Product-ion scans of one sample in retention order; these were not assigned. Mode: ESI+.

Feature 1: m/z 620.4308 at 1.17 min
<mzs>89.060 104.104 133.086 177.114 233.199 277.212 319.182 343.206 455.177 479.184 499.213 502.279 516.285 517.160 533.338 558.281 560.187 588.360 603.385 603.408 603.450 620.428</mzs>
<intensities>0.04 0.02 0.03 0.12 0.02 0.09 0.07 0.04 0.04 0.03 0.05 0.05 0.12 0.06 0.05 0.87 0.06 0.12 0.05 0.16 0.05 1.00</intensities>

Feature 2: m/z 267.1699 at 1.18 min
<mzs>57.078 80.975 98.985 133.063 155.046 155.062 159.075 211.107 232.164 250.131 267.171</mzs>
<intensities>0.02 0.05 1.00 0.03 0.20 0.03 0.04 0.41 0.05 0.05 0.41</intensities>

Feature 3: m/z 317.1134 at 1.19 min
<mzs>95.090 98.978 109.105 118.926 124.124 136.926 149.127 154.934 161.128 196.916 196.945 196.960 196.980 246.231 256.965 264.237 274.973 274.982 282.250 300.252 300.267 317.114</mzs>
<intensities>0.02 0.09 0.03 0.02 0.01 0.05 0.02 0.02 0.01 0.04 0.04 0.04 0.03 0.06 0.39 0.07 0.07 0.04 0.16 0.11 0.05 1.00</intensities>

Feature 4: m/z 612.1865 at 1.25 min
<mzs>215.138 223.050 271.208 279.114 335.177 483.034 483.056 539.089 539.115 582.279 595.159 595.229 612.186</mzs>
<intensities>0.04 0.09 0.04 0.15 0.11 0.03 0.03 0.16 0.06 0.05 1.00 0.03 0.57</intensities>

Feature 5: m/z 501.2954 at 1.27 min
<mzs>59.063 283.174 442.257 470.728 471.233 501.292</mzs>
<intensities>0.27 0.02 0.12 0.05 0.16 1.00</intensities>

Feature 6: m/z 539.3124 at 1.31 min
<mzs>86.097 104.109 162.945 184.073 240.101 319.194 337.212 337.271 371.177 439.191 443.191 443.264 455.186 473.187 499.211 502.259 502.327 509.777 520.325 520.349 537.594 539.310</mzs>
<intensities>0.01 0.08 0.01 0.03 0.02 0.05 0.02 0.03 0.01 0.02 0.02 0.01 0.09 0.03 0.03 0.02 0.12 0.05 0.01 0.02 0.01 1.00</intensities>

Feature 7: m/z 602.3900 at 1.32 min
<mzs>104.108 184.073 526.328 544.337 602.390</mzs>
<intensities>0.04 0.12 0.06 1.00 0.10</intensities>

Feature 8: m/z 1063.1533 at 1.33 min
<mzs>104.108 184.072 502.328 520.337 526.312 534.351 542.313 543.329 544.336 623.434 647.437 803.491 1039.620 1039.667 1040.649 1040.693 1059.740 1060.255 1060.294 1060.354 1061.627 1063.153</mzs>
<intensities>0.01 0.02 0.02 0.23 0.01 0.01 0.03 0.02 0.20 0.02 0.01 0.01 0.01 0.05 0.01 0.02 0.01 0.01 0.01 0.01 0.01 1.00</intensities>

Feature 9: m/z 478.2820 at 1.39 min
<mzs>62.062 263.238 306.280 336.204 337.272 417.235 460.282</mzs>
<intensities>0.03 0.04 0.10 0.03 1.00 0.02 0.37</intensities>

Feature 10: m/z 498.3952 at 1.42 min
<mzs>86.097 125.000 184.073 185.076 186.077 327.200 480.335 481.370</mzs>
<intensities>0.03 0.05 1.00 0.46 0.36 0.05 0.10 0.05</intensities>

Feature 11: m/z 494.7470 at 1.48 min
<mzs>86.097 104.105 104.112 124.997 184.073 246.168 258.109 309.109 311.259 476.314 476.331</mzs>
<intensities>0.05 0.03 0.08 0.10 1.00 0.08 0.03 0.09 0.17 0.55 0.16</intensities>

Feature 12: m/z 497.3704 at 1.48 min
<mzs>86.098 125.000 184.073 185.076 479.330</mzs>
<intensities>0.03 0.05 1.00 0.34 0.10</intensities>

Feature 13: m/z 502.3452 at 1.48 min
<mzs>86.099 89.062 104.110 121.064 131.008 133.086 165.089 184.075 247.206 257.244 291.229 313.272 319.280 359.208 361.280 441.850 443.271 484.282 485.276 485.345 502.347</mzs>
<intensities>0.01 0.01 0.01 0.01 0.01 0.01 0.01 0.01 0.01 0.01 0.02 0.12 0.04 0.03 0.01 0.01 0.25 0.01 0.01 0.10 1.00</intensities>

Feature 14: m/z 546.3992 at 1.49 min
<mzs>86.098 104.108 125.000 184.073 363.290 403.231 528.341 529.370 544.602</mzs>
<intensities>0.03 0.16 0.04 1.00 0.02 0.02 0.32 0.08 0.02</intensities>

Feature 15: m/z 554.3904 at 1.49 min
<mzs>184.073 478.327 496.338 554.392</mzs>
<intensities>0.36 0.04 1.00 0.14</intensities>

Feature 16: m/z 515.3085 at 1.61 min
<mzs>86.098 104.107 162.947 184.074 240.100 286.935 296.059 313.273 316.949 376.024 419.182 419.249 431.186 449.192 449.206 475.212 476.767 478.258 478.324 485.774 496.343 515.312</mzs>
<intensities>0.01 0.12 0.02 0.01 0.01 0.01 0.01 0.04 0.01 0.01 0.02 0.01 0.03 0.01 0.01 0.02 0.01 0.03 0.15 0.06 0.01 1.00</intensities>

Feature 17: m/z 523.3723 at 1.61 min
<mzs>86.097 124.999 184.073 185.077 505.345</mzs>
<intensities>0.02 0.03 1.00 0.27 0.08</intensities>

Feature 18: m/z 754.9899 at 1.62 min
<mzs>104.108 184.073 386.070 459.248 478.325 496.336 497.349 507.320 518.320 754.989</mzs>
<intensities>0.09 0.09 0.02 0.22 0.12 0.80 0.03 0.03 0.86 1.00</intensities>

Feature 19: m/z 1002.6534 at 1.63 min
<mzs>104.108 184.074 459.250 478.327 496.337 506.366 510.350 518.314 754.992 910.533 991.665 992.674 999.453 1002.653</mzs>
<intensities>0.01 0.01 0.01 0.01 0.06 0.01 0.01 0.03 0.01 0.01 0.22 0.01 0.01 1.00</intensities>

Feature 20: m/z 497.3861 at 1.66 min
<mzs>60.084 86.098 87.101 104.108 105.111 125.000 166.063 184.073 185.076 258.109 259.113 313.273 314.277 420.257 479.331 495.749</mzs>
<intensities>0.03 0.08 0.03 0.32 0.13 0.12 0.04 1.00 0.54 0.05 0.03 0.04 0.14 0.06 0.85 0.10</intensities>

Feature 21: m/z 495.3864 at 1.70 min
<mzs>104.107 105.106 184.072 185.083 229.002 313.272 327.195 327.215 374.952 375.174 435.189 436.167 464.262 473.777 478.212 478.238 478.326 478.366</mzs>
<intensities>0.16 0.04 1.00 0.05 0.03 0.06 0.09 0.04 0.10 0.17 0.07 0.13 0.11 0.05 0.05 0.05 0.37 0.08</intensities>

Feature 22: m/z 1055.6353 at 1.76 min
<mzs>104.107 184.073 475.217 496.341 504.346 505.350 522.352 523.358 534.293 536.371 544.330 545.339 560.310 794.511 1043.702 1044.700 1045.687 1052.261</mzs>
<intensities>0.06 0.10 0.05 0.05 0.05 0.05 1.00 0.74 0.34 0.04 0.09 0.04 0.39 0.04 0.14 0.25 0.13 0.06</intensities>

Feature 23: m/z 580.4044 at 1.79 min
<mzs>104.107 184.072 504.340 522.351 580.401</mzs>
<intensities>0.02 0.13 0.06 1.00 0.14</intensities>

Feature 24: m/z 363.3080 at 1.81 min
<mzs>59.066 79.056 89.062 133.086 151.095 177.109 189.123 195.123 213.224 242.982 251.046 251.081 274.187 292.208 303.216 321.231 328.274</mzs>
<intensities>0.06 0.05 0.35 0.11 0.05 0.17 0.04 0.90 0.04 0.07 0.10 0.02 0.09 0.07 1.00 0.22 0.13</intensities>

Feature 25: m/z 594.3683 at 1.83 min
<mzs>104.107 184.072 411.303 478.246 522.348 534.341 535.276 594.366</mzs>
<intensities>0.01 0.18 0.01 0.01 0.01 0.01 0.13 1.00</intensities>

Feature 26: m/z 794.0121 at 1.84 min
<mzs>104.109 133.089 175.100 184.074 267.172 339.286 386.064 485.249 485.259 485.283 488.311 488.348 489.366 504.354 522.350 523.357 544.330 593.365 641.822 762.955 791.470 794.008</mzs>
<intensities>0.04 0.01 0.01 0.05 0.01 0.02 0.02 0.03 0.03 0.02 0.01 0.01 0.05 0.03 0.39 0.04 0.43 0.03 0.02 0.02 0.01 1.00</intensities>

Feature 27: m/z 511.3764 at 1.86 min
<mzs>86.098 104.108 125.000 184.073 185.077 493.346</mzs>
<intensities>0.03 0.04 0.05 1.00 0.28 0.16</intensities>

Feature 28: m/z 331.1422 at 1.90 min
<mzs>91.056 119.083 147.083 149.023 150.025 204.093 205.099 206.085 220.124 223.152 225.064 235.146 237.164 277.214 278.211 281.111 295.220 295.238 313.135 313.229 314.143 331.144</mzs>
<intensities>0.04 0.04 0.03 0.04 0.03 0.02 0.11 0.03 0.86 0.03 0.03 1.00 0.05 0.05 0.02 0.11 0.03 0.03 0.14 0.06 0.06 0.43</intensities>

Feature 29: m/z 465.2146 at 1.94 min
<mzs>119.085 131.087 145.103 165.044 167.060 195.112 197.070 209.129 220.123 222.138 223.146 225.067 235.147 237.163 281.108 299.117 313.133 319.194 331.144 345.209 405.185 465.219</mzs>
<intensities>0.09 0.05 0.02 0.02 0.05 0.03 0.11 0.02 0.31 0.03 0.10 0.06 1.00 0.29 0.10 0.07 0.10 0.02 0.62 0.02 0.02 0.30</intensities>

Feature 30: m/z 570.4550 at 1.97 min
<mzs>89.061 133.086 177.112 221.137 265.163 283.174 327.200 371.226 511.276 512.359 553.427 568.627 570.453</mzs>
<intensities>0.10 0.22 0.14 0.04 0.02 0.03 0.05 0.79 0.11 0.02 0.14 0.02 1.00</intensities>

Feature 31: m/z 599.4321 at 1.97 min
<mzs>104.108 163.111 184.072 219.172 319.193 337.202 346.175 364.186 435.171 458.750 459.257 470.229 479.166 510.357 511.351 511.368 512.361 526.286 529.325 539.272 581.369 599.431</mzs>
<intensities>0.03 0.04 0.05 0.07 1.00 0.28 0.02 0.05 0.07 0.03 0.07 0.13 0.02 0.04 0.07 0.03 0.22 0.16 0.07 0.02 0.03 0.75</intensities>

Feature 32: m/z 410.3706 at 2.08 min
<mzs>57.072 59.063 71.087 113.132 115.074 121.027 149.023 167.035 261.146 279.160 369.205 375.242 375.253 375.262 393.227 393.270 393.295 393.323 410.373</mzs>
<intensities>0.03 0.26 0.03 0.05 0.06 0.02 1.00 0.10 0.09 0.06 0.04 0.03 0.04 0.02 0.38 0.03 0.03 0.09 0.71</intensities>

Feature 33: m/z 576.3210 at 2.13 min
<mzs>88.113 119.085 133.064 235.149 263.126 307.116 397.199 411.177 531.271 576.323</mzs>
<intensities>0.26 0.11 0.02 0.01 0.05 0.02 0.05 0.03 0.32 1.00</intensities>

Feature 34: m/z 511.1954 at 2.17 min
<mzs>86.096 104.108 125.000 184.072 185.075 313.200 453.668 455.132 473.143 493.347 511.195</mzs>
<intensities>0.02 0.06 0.02 0.25 0.08 0.02 0.02 0.73 0.06 0.12 1.00</intensities>

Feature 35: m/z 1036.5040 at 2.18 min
<mzs>119.086 307.117 397.198 411.179 531.272 548.299 1036.499</mzs>
<intensities>0.04 0.02 0.06 0.03 1.00 0.41 0.23</intensities>

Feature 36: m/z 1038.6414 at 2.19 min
<mzs>119.086 308.119 397.201 398.203 399.204 411.180 508.374 531.270 532.275 533.278 548.300 549.300 550.305 1038.637</mzs>
<intensities>0.04 0.02 0.04 0.04 0.02 0.02 1.00 0.38 0.70 0.59 0.17 0.29 0.27 0.19</intensities>

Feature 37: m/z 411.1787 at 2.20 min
<mzs>55.057 59.059 86.103 105.071 133.063 135.075 149.026 150.022 150.033 172.942 243.099 295.190 310.176 323.227 345.198 351.177 351.233 394.232 411.179</mzs>
<intensities>0.03 0.04 0.05 0.04 0.69 0.09 0.28 0.04 0.17 0.02 0.06 0.13 0.16 0.25 0.09 0.07 0.09 0.31 1.00</intensities>

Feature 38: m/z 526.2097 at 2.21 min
<mzs>86.097 124.999 184.073 185.076 186.077 223.051 327.202 453.118 508.365 509.182</mzs>
<intensities>0.03 0.04 1.00 0.44 0.31 0.03 0.04 0.07 0.10 0.43</intensities>

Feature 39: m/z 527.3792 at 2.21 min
<mzs>86.096 87.100 124.999 127.003 184.073 185.076 186.077 187.079 223.048 321.032 327.200 328.199 343.306 398.062 454.125 471.109 509.361 510.186 510.411 524.359 525.676 527.376</mzs>
<intensities>0.01 0.01 0.01 0.01 0.27 0.17 0.18 0.05 0.01 0.01 0.02 0.01 0.01 0.01 0.05 0.05 0.04 0.27 0.03 0.01 0.01 1.00</intensities>

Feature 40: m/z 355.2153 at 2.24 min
<mzs>295.193 313.205 331.216 355.218</mzs>
<intensities>1.00 0.45 0.04 0.12</intensities>

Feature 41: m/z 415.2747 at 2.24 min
<mzs>295.194 313.204 331.212 355.216 373.227 415.279</mzs>
<intensities>1.00 0.47 0.05 0.19 0.09 0.31</intensities>

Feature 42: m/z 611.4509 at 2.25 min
<mzs>184.073 295.194 313.204 331.218 355.213 373.231 506.369 524.370 551.433 553.248 566.362 569.440 594.465 611.458</mzs>
<intensities>0.20 0.90 0.48 0.05 0.12 0.04 0.04 0.73 1.00 0.02 0.05 0.18 0.02 0.25</intensities>

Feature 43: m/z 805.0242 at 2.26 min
<mzs>104.108 184.075 240.101 341.307 373.196 506.282 513.807 524.361 543.342 543.840 546.347 547.351 548.362 583.207 591.345 591.363 634.879 686.313 786.530 787.570 802.425 805.024</mzs>
<intensities>0.01 0.01 0.01 0.02 0.01 0.01 0.01 0.01 0.10 0.01 0.02 0.03 0.03 0.01 0.01 0.01 0.01 0.01 0.01 0.01 0.02 1.00</intensities>

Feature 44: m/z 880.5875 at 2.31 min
<mzs>119.086 151.096 184.073 263.126 307.117 333.299 350.327 397.200 411.181 524.366 531.271 546.350 548.299 562.311 622.341 623.338 624.340 818.555 819.554 820.559 844.526 862.555</mzs>
<intensities>0.06 0.06 0.04 0.03 0.03 0.06 0.13 0.06 0.04 0.05 1.00 0.04 0.47 0.03 0.03 0.10 0.12 0.11 0.06 0.70 0.02 0.07</intensities>

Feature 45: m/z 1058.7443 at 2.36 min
<mzs>104.108 506.357 524.367 525.371 538.383 546.348 797.035 1047.725 1048.735 1055.305</mzs>
<intensities>0.03 0.03 0.30 0.04 0.04 0.15 0.05 1.00 0.12 0.03</intensities>

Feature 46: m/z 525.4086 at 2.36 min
<mzs>60.083 86.098 87.101 104.108 105.112 125.000 166.062 184.073 185.076 258.109 259.113 341.303 342.308 448.289 507.361 523.692</mzs>
<intensities>0.02 0.07 0.02 0.30 0.13 0.12 0.04 0.94 0.52 0.06 0.03 0.04 0.15 0.07 1.00 0.13</intensities>

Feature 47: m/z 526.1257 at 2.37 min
<mzs>86.098 104.108 105.111 125.000 184.073 185.076 186.077 342.309 343.309 449.290 507.359 508.364</mzs>
<intensities>0.05 0.26 0.09 0.07 1.00 0.42 0.27 0.04 0.05 0.02 0.10 0.51</intensities>

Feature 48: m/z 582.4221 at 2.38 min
<mzs>104.108 184.073 506.357 524.369 582.420</mzs>
<intensities>0.03 0.10 0.07 1.00 0.10</intensities>

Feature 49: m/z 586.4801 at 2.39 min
<mzs>89.061 90.066 133.086 134.088 135.094 177.111 178.115 179.114 221.138 329.205 371.224 372.231 373.232 528.382 569.451 584.615 586.475</mzs>
<intensities>0.03 0.01 0.05 0.02 0.01 0.02 0.01 0.01 0.01 0.01 0.05 0.12 0.12 0.01 0.04 0.01 1.00</intensities>

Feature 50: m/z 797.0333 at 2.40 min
<mzs>104.109 184.073 487.277 506.354 524.367 546.350 627.456 797.032</mzs>
<intensities>0.06 0.07 0.20 0.09 0.80 1.00 0.02 0.88</intensities>

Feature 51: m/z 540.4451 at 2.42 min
<mzs>89.060 133.085 177.111 221.136 239.147 283.174 327.200 523.416 540.443</mzs>
<intensities>0.08 0.16 0.08 0.02 0.02 0.03 0.64 0.12 1.00</intensities>

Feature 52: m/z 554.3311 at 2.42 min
<mzs>89.062 104.114 134.120 184.068 223.065 281.052 297.074 321.025 355.069 371.100 377.090 433.152 496.325 496.342 537.192 546.332 546.373 554.326</mzs>
<intensities>0.09 0.06 0.02 0.33 0.12 0.03 0.10 0.16 0.09 0.70 0.72 0.52 0.13 0.13 1.00 0.23 0.14 0.88</intensities>

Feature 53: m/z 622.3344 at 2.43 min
<mzs>104.107 162.946 184.072 282.046 296.059 323.225 443.223 447.217 459.217 477.226 503.240 506.290 506.365 510.769 524.293 524.369 562.312 563.254 580.321 620.344 620.369 622.335</mzs>
<intensities>0.04 0.01 0.14 0.01 0.01 0.01 0.01 0.03 0.04 0.03 0.03 0.07 0.01 0.01 0.01 0.01 0.11 0.01 0.01 0.02 0.01 1.00</intensities>

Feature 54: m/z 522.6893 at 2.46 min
<mzs>86.099 104.108 125.001 166.062 184.073 192.956 256.094 341.299 403.190 435.153 459.219 477.228 478.234 491.791 492.294 495.241 500.797 501.301 504.347 506.357 507.351 520.267</mzs>
<intensities>0.07 0.26 0.05 0.03 1.00 0.06 0.04 0.04 0.03 0.08 0.25 0.24 0.06 0.20 0.05 0.03 0.19 0.07 0.30 0.12 0.03 0.03</intensities>

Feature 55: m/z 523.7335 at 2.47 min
<mzs>86.098 104.108 125.000 184.073 258.110 341.304 447.286 506.359</mzs>
<intensities>0.04 0.22 0.05 1.00 0.03 0.07 0.02 0.44</intensities>

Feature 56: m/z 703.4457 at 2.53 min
<mzs>104.109 184.072 447.226 510.768 519.387 520.376 530.373 562.317 563.323 643.308 643.360 643.420 644.405 657.310 659.417 659.444 661.280 661.327 661.372 662.265 662.294 694.419</mzs>
<intensities>0.04 0.41 0.04 0.15 0.06 0.12 0.07 0.23 0.04 0.72 0.06 0.06 0.04 0.05 0.30 0.05 0.06 1.00 0.04 0.07 0.12 0.05</intensities>

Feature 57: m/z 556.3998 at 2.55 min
<mzs>86.098 104.108 161.018 184.075 323.225 357.069 367.320 371.223 373.091 373.326 377.084 433.149 453.293 459.216 485.238 497.317 506.357 526.811 532.352 532.378 539.242 539.337</mzs>
<intensities>0.03 0.26 0.05 0.04 0.03 0.03 0.09 0.05 0.03 0.04 0.03 0.06 0.08 0.03 0.03 1.00 0.08 0.08 0.03 0.06 0.06 0.07</intensities>

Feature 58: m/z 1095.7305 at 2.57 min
<mzs>337.017 393.086 457.348 458.347 458.370 459.234 459.350 469.113 471.294 513.285 524.362 525.178 529.379 530.377 546.350 550.397 572.363 581.239 637.297 695.364 900.589 1095.726</mzs>
<intensities>0.02 0.03 0.09 0.06 0.02 0.01 0.03 0.02 0.01 0.02 0.02 0.10 0.02 0.43 0.06 0.02 0.06 0.17 0.09 0.02 0.03 1.00</intensities>

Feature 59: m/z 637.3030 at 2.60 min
<mzs>337.023 393.085 469.116 525.178 581.239 635.262 637.301</mzs>
<intensities>0.10 0.11 0.07 0.31 0.89 0.02 1.00</intensities>

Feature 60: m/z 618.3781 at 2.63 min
<mzs>88.114 119.087 184.068 531.265 618.380</mzs>
<intensities>0.52 0.02 0.09 0.19 1.00</intensities>

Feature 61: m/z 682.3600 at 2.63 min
<mzs>525.162 525.196 581.238 622.330 637.296 647.429 659.284 664.408 680.141 680.187 682.355</mzs>
<intensities>0.02 0.01 0.09 0.10 0.16 0.01 0.04 0.01 0.01 0.02 1.00</intensities>

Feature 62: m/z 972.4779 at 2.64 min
<mzs>525.177 581.239 637.300 638.309 654.326 655.329 972.474</mzs>
<intensities>0.04 0.21 1.00 0.10 0.41 0.03 0.19</intensities>

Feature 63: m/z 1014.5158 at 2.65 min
<mzs>102.128 525.172 581.240 582.229 637.302 638.308 639.301 639.322 654.327 655.327 736.409 737.404 738.419 739.422 894.251 974.424 974.923 975.425 975.927 976.424 1005.930 1014.523</mzs>
<intensities>0.03 0.07 0.32 0.04 1.00 0.17 0.03 0.03 0.19 0.03 0.06 0.03 0.44 0.03 0.06 0.09 0.44 0.27 0.86 0.08 0.03 0.13</intensities>

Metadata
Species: Rattus norvegicus
Method: reversed phase LC-QTOF
Material: plasma
Genotype: high capacity runner
Treatment: ad libitum feeding
Time: 52 weeks of diet
Feeding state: Fed
Project: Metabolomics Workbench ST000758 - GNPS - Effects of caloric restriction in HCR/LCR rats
